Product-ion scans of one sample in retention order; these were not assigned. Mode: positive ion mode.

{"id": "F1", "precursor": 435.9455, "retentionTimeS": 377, "data": {"434.2895": 31,"434.0348": 84,"402.0518": 35,"400.0577": 100,"398.0620": 37,"394.0258": 22,"356.0523": 23,"305.0455": 20,"270.0202": 25,"192.0357": 22}}

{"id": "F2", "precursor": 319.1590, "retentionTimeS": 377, "data": {"317.2090": 100,"317.1764": 57,"316.2454": 29,"276.2318": 33,"231.1412": 39,"230.1740": 39,"179.9728": 32,"177.1699": 29,"165.0568": 31,"129.0541": 28}}

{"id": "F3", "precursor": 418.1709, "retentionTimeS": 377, "data": {"416.1830": 45,"390.0856": 40,"358.2326": 100,"337.2504": 40,"336.2536": 63,"331.2228": 43,"295.0664": 61,"294.1408": 39,"277.0516": 42,"142.0874": 54}}

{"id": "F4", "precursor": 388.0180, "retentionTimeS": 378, "data": {"386.0777": 63,"385.2342": 23,"354.1140": 49,"352.1189": 100,"351.1567": 22,"331.2202": 26,"322.1930": 24,"310.1906": 21,"167.0875": 21,"145.1024": 23}}

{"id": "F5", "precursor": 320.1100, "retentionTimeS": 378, "data": {"262.0440": 74,"260.0474": 74,"240.1151": 79,"228.2694": 76,"172.0994": 87,"155.0677": 74,"135.1258": 100,"123.0795": 72,"115.0399": 93,"76.0977": 76}}

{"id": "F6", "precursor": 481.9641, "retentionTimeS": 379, "data": {"480.0645": 100,"450.1098": 2,"449.0886": 1,"448.0843": 13,"447.0881": 6,"446.0840": 35,"445.0899": 7,"444.0875": 45,"414.1415": 1,"412.1411": 2}}

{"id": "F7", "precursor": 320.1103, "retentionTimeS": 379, "data": {"318.2198": 54,"316.9101": 45,"245.9377": 55,"231.0588": 52,"217.1218": 50,"209.1069": 50,"160.1336": 48,"157.1060": 48,"147.1156": 100,"119.0702": 49}}

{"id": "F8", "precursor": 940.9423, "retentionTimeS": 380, "data": {"486.0888": 24,"485.0600": 9,"484.0582": 53,"483.0641": 21,"482.0604": 100,"481.0668": 20,"480.0631": 69,"448.0804": 13,"446.0833": 39,"444.0855": 29}}

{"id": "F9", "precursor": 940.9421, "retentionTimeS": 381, "data": {"486.0903": 22,"484.0893": 26,"484.0585": 41,"483.0628": 20,"482.0608": 100,"481.0652": 18,"480.0633": 82,"448.0787": 9,"446.0837": 31,"444.0879": 29}}

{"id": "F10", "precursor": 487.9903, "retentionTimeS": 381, "data": {"486.0909": 100,"485.0630": 19,"452.1079": 11,"451.1147": 7,"450.1156": 36,"449.0833": 5,"448.0845": 10,"447.0916": 6,"415.1458": 4,"414.1402": 8}}

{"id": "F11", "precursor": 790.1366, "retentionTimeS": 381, "data": {"486.0909": 11,"484.0590": 20,"483.0638": 9,"482.0591": 56,"481.0672": 7,"480.0645": 35,"446.0832": 12,"444.0843": 13,"332.2284": 19,"331.2244": 100}}

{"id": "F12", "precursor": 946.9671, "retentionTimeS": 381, "data": {"488.0887": 41,"487.0948": 26,"486.0915": 100,"484.0834": 40,"484.0594": 61,"482.0609": 54,"480.0634": 26,"450.1162": 23,"448.1163": 19,"446.0832": 29}}

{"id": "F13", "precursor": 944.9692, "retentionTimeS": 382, "data": {"488.0898": 37,"487.0973": 24,"486.0930": 93,"485.0944": 24,"484.0938": 100,"482.0612": 66,"480.0646": 38,"450.1154": 24,"448.1171": 29,"446.0841": 26}}

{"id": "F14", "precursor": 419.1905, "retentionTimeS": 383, "data": {"419.1884": 28,"417.1456": 12,"387.0642": 15,"386.0635": 34,"385.0673": 13,"384.0669": 100,"358.2330": 9,"345.6560": 9,"195.1250": 9,"121.0678": 11}}

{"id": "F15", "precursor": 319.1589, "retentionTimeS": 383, "data": {"317.2191": 83,"317.1553": 100,"299.1628": 61,"245.1774": 67,"244.0507": 76,"241.2484": 77,"195.1778": 79,"194.0922": 74,"167.1160": 65,"134.1077": 71}}

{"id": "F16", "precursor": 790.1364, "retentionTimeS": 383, "data": {"486.0921": 27,"484.0951": 37,"482.0609": 64,"481.0688": 12,"480.0640": 38,"448.1140": 15,"446.0813": 16,"444.0858": 16,"332.2255": 23,"331.2239": 100}}

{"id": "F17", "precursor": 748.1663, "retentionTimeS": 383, "data": {"713.3510": 32,"712.3354": 29,"615.2717": 26,"469.1773": 22,"461.2103": 24,"460.2037": 64,"376.2501": 31,"375.2522": 100,"339.1534": 61,"331.2269": 21}}

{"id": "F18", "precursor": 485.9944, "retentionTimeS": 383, "data": {"484.0968": 100,"452.1247": 9,"451.1175": 12,"450.1147": 26,"449.1154": 9,"448.1153": 46,"447.0884": 10,"446.0862": 12,"412.1420": 12,"359.2100": 13}}

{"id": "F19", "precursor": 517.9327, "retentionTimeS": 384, "data": {"516.0388": 34,"515.3387": 9,"486.0511": 9,"485.0682": 5,"484.0589": 36,"483.0643": 29,"482.0615": 100,"481.0648": 21,"480.0644": 83,"444.0873": 5}}

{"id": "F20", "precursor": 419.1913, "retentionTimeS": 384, "data": {"387.0768": 8,"386.0648": 79,"385.1112": 8,"385.0698": 29,"384.0655": 100,"383.9912": 8,"348.0901": 10,"293.1402": 13,"285.1062": 10,"171.0596": 14}}

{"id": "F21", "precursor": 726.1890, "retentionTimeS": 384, "data": {"711.3264": 9,"710.3251": 16,"709.3265": 17,"708.3246": 41,"419.1832": 10,"375.2492": 7,"332.2307": 11,"331.2245": 100,"298.1819": 5,"296.1617": 4}}

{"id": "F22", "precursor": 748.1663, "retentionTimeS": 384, "data": {"712.3339": 34,"651.2730": 39,"504.2214": 29,"503.2296": 29,"461.2060": 28,"460.2049": 88,"376.2543": 54,"375.2513": 100,"339.1520": 51,"331.2233": 27}}

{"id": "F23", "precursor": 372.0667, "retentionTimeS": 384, "data": {"370.1398": 100,"369.1348": 15,"331.2252": 38,"227.1273": 52,"196.0675": 14,"165.0899": 12,"162.1035": 27,"162.0861": 16,"160.0899": 12,"121.0672": 12}}

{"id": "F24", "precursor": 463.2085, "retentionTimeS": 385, "data": {"432.0858": 100,"430.0868": 62,"430.0512": 60,"428.0480": 42,"371.0101": 44,"238.0591": 51,"236.0611": 45,"198.0618": 49,"196.0662": 35,"196.0479": 40}}

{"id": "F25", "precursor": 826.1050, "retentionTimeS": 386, "data": {"520.0350": 40,"519.0411": 18,"518.0384": 69,"516.0412": 39,"484.0587": 22,"482.0607": 56,"480.0638": 38,"375.2506": 39,"332.2271": 23,"331.2246": 100}}

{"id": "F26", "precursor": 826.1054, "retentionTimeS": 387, "data": {"520.0337": 42,"519.0396": 20,"518.0374": 80,"516.0407": 52,"484.0579": 25,"482.0596": 67,"480.0630": 39,"375.2494": 50,"332.2281": 19,"331.2242": 100}}

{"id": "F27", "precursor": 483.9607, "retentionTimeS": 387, "data": {"482.0594": 100,"481.2697": 7,"481.0279": 7,"448.0855": 7,"447.0882": 10,"446.0861": 24,"445.0879": 11,"410.1066": 10,"328.7183": 8,"328.2115": 20}}

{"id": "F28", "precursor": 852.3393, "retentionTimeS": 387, "data": {"834.4977": 30,"518.0402": 17,"482.0691": 18,"454.0457": 22,"452.1261": 24,"449.1008": 16,"331.2254": 18,"291.2502": 22,"290.2455": 100,"245.1177": 20}}

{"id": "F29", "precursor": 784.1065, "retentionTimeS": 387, "data": {"481.0251": 4,"480.0593": 12,"480.0289": 11,"479.0316": 10,"478.0292": 42,"477.0358": 6,"476.0309": 26,"444.0865": 3,"332.2262": 17,"331.2246": 100}}

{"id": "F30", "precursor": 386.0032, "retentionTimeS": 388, "data": {"370.3123": 93,"362.6904": 85,"354.0598": 92,"351.7009": 100,"278.2090": 79,"275.1108": 82,"243.1835": 84,"209.0062": 82,"208.1239": 80,"166.1241": 82}}

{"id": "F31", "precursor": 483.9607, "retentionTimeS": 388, "data": {"482.0583": 100,"481.0657": 15,"481.0299": 8,"449.0769": 5,"448.0753": 12,"447.0852": 9,"446.0799": 20,"444.0803": 9,"328.7133": 11,"328.2225": 12}}

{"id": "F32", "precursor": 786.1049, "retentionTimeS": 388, "data": {"482.0596": 31,"481.0635": 7,"480.0616": 40,"479.0321": 6,"478.0255": 26,"476.0324": 19,"446.0832": 10,"444.0862": 16,"332.2277": 32,"331.2246": 100}}

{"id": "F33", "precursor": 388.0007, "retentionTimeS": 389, "data": {"386.3151": 2,"386.0818": 100,"385.2870": 3,"369.6877": 2,"356.1260": 3,"354.1335": 5,"352.1206": 2,"331.2229": 10,"325.1786": 2,"246.1902": 2}}

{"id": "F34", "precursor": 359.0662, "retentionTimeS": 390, "data": {"357.1516": 100,"356.1574": 56,"339.1559": 23,"325.7494": 25,"323.1614": 35,"223.0260": 22,"157.0311": 23,"143.0838": 23,"121.1026": 24,"91.0743": 26}}

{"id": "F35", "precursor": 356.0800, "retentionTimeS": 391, "data": {"338.6543": 60,"323.0826": 75,"292.2403": 67,"276.9854": 57,"227.1327": 68,"198.0905": 56,"185.1317": 57,"165.0953": 70,"142.0525": 61,"121.0635": 100}}

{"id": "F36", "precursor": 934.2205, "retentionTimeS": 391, "data": {"834.3184": 32,"764.2278": 36,"736.2471": 28,"482.0614": 100,"480.0643": 84,"478.0296": 66,"477.0290": 33,"476.0301": 33,"446.0768": 28,"444.0871": 47}}

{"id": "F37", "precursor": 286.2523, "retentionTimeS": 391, "data": {"284.3291": 85,"284.2978": 100,"271.1740": 60,"269.2228": 52,"251.1423": 61,"179.0869": 54,"160.1310": 60,"153.0665": 63,"125.0943": 52,"100.0756": 55}}

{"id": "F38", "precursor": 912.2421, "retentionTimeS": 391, "data": {"896.4272": 43,"894.4107": 100,"876.4009": 55,"866.4095": 42,"795.3264": 51,"775.3711": 38,"637.2834": 39,"521.1954": 54,"428.0616": 43,"378.1701": 45}}

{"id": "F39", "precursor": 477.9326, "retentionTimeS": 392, "data": {"476.0318": 23,"446.0838": 46,"445.0891": 12,"444.0862": 100,"391.1241": 4,"321.2289": 3,"195.1050": 3,"172.0862": 3,"156.1023": 3,"134.9614": 3}}

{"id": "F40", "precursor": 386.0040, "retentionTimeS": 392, "data": {"369.1437": 78,"367.2754": 78,"359.2083": 80,"351.2010": 78,"349.2310": 85,"327.1373": 100,"217.0866": 85,"177.1058": 85,"165.1252": 82,"117.0721": 82}}

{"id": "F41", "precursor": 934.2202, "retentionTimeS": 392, "data": {"764.2361": 8,"484.0566": 8,"482.0584": 56,"481.0667": 18,"480.0612": 100,"478.0399": 28,"476.0285": 15,"446.0832": 29,"445.0917": 8,"444.0849": 76}}

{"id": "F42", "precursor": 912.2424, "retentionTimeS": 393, "data": {"910.4642": 36,"894.4107": 60,"848.4169": 37,"460.0785": 100,"458.0785": 77,"456.0584": 54,"450.1131": 37,"448.1137": 37,"446.0837": 36,"157.0433": 41}}

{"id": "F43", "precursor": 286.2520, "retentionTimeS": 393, "data": {"284.3310": 100,"269.2277": 46,"268.2128": 48,"221.2256": 40,"162.1393": 42,"149.1306": 44,"148.0851": 39,"131.0872": 44,"123.1191": 39,"121.1004": 41}}

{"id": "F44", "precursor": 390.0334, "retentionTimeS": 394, "data": {"388.2522": 12,"388.0736": 11,"370.1285": 16,"358.1253": 16,"357.1359": 18,"356.1334": 49,"355.1424": 16,"354.1356": 100,"332.2318": 11,"149.0238": 18}}

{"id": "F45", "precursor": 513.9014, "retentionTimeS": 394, "data": {"512.0072": 44,"481.0610": 9,"481.0250": 11,"480.0229": 45,"479.0298": 64,"478.0261": 97,"477.0346": 33,"476.0291": 100,"396.1262": 10,"217.1168": 9}}

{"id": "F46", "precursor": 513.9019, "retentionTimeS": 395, "data": {"512.0057": 45,"482.0572": 9,"482.0172": 11,"481.0276": 14,"480.0658": 18,"480.0258": 51,"479.0314": 26,"478.0280": 100,"477.0384": 19,"476.0298": 89}}

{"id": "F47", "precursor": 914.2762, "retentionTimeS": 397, "data": {"460.0726": 49,"456.0652": 36,"444.0903": 37,"355.2008": 39,"341.1539": 53,"323.1748": 77,"323.1391": 39,"305.1698": 100,"223.0849": 38,"163.1469": 64}}

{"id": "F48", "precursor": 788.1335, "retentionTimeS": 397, "data": {"484.0733": 7,"482.0566": 20,"480.0482": 29,"479.0555": 4,"478.0439": 14,"448.0867": 5,"446.0819": 12,"444.0882": 8,"332.2249": 15,"331.2223": 100}}

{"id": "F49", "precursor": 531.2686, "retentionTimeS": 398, "data": {"529.3533": 8,"527.2162": 9,"496.9736": 9,"495.9702": 10,"405.2770": 25,"404.2762": 100,"303.0089": 8,"236.9951": 9,"225.9989": 9,"210.9643": 14}}

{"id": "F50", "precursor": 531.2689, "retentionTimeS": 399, "data": {"529.3674": 3,"497.9648": 4,"496.9750": 4,"495.9759": 4,"406.2820": 5,"405.2778": 24,"404.8281": 3,"404.2748": 100,"386.2686": 3,"278.2054": 5}}

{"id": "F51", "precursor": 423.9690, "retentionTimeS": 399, "data": {"422.0571": 77,"403.1801": 11,"392.1079": 12,"390.0746": 10,"389.0823": 17,"388.0768": 87,"387.0850": 46,"386.0817": 100,"291.1996": 11,"289.1351": 13}}

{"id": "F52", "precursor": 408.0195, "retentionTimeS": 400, "data": {"406.1035": 100,"406.0728": 40,"405.0758": 20,"364.0552": 15,"363.0614": 16,"331.2233": 21,"200.0591": 20,"198.0626": 37,"196.0642": 17,"162.0903": 17}}

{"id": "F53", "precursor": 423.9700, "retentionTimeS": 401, "data": {"422.0583": 89,"392.1097": 6,"391.0744": 15,"390.0761": 28,"389.0783": 21,"388.0764": 97,"387.0847": 20,"386.0809": 100,"354.1316": 6,"202.0954": 5}}

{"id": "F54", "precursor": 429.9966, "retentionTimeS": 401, "data": {"428.0852": 100,"427.0621": 25,"394.1052": 23,"393.1148": 28,"392.1102": 44,"391.1127": 16,"391.0751": 17,"390.1075": 20,"390.0746": 31,"354.1366": 15}}

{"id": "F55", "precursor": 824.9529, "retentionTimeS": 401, "data": {"428.0858": 29,"426.0871": 25,"426.0525": 46,"425.0564": 24,"424.0553": 100,"423.0610": 13,"422.0577": 73,"388.0802": 35,"387.0844": 9,"386.0810": 31}}

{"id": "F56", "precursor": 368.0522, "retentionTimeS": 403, "data": {"366.2890": 40,"366.1149": 58,"330.1410": 49,"288.1241": 39,"273.1157": 49,"271.0978": 81,"236.0568": 66,"227.1275": 100,"194.0483": 59,"123.0815": 33}}

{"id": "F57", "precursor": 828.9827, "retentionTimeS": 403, "data": {"430.0835": 32,"428.0860": 100,"427.0910": 17,"426.0887": 74,"426.0515": 26,"424.0541": 52,"422.0543": 20,"390.1108": 18,"354.1352": 18,"318.1579": 18}}

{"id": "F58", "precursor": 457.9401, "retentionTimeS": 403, "data": {"430.0629": 9,"428.0708": 15,"426.0475": 30,"425.0567": 13,"424.0523": 76,"423.0637": 31,"422.0575": 100,"402.0718": 9,"388.0845": 10,"202.0987": 12}}

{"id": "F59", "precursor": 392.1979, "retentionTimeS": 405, "data": {"390.2692": 34,"389.2638": 100,"356.1225": 25,"354.1277": 28,"344.1811": 27,"330.7036": 27,"228.0470": 25,"220.9686": 25,"192.0349": 33,"167.0336": 34}}

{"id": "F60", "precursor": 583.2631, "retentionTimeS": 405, "data": {"492.3153": 14,"359.1372": 14,"328.1812": 26,"327.1768": 100,"280.1978": 14,"200.0732": 14,"199.0594": 60,"190.0599": 16,"177.1140": 18,"144.1070": 15}}

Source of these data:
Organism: Cyanobacteria
Acquired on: maXis
Study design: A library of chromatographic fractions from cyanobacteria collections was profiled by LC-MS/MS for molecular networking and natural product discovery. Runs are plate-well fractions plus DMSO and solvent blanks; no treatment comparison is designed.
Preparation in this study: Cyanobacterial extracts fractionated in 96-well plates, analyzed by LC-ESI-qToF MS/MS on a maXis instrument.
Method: LC-ESI-qToF MS/MS, maXis
Study: Cyanobacteria
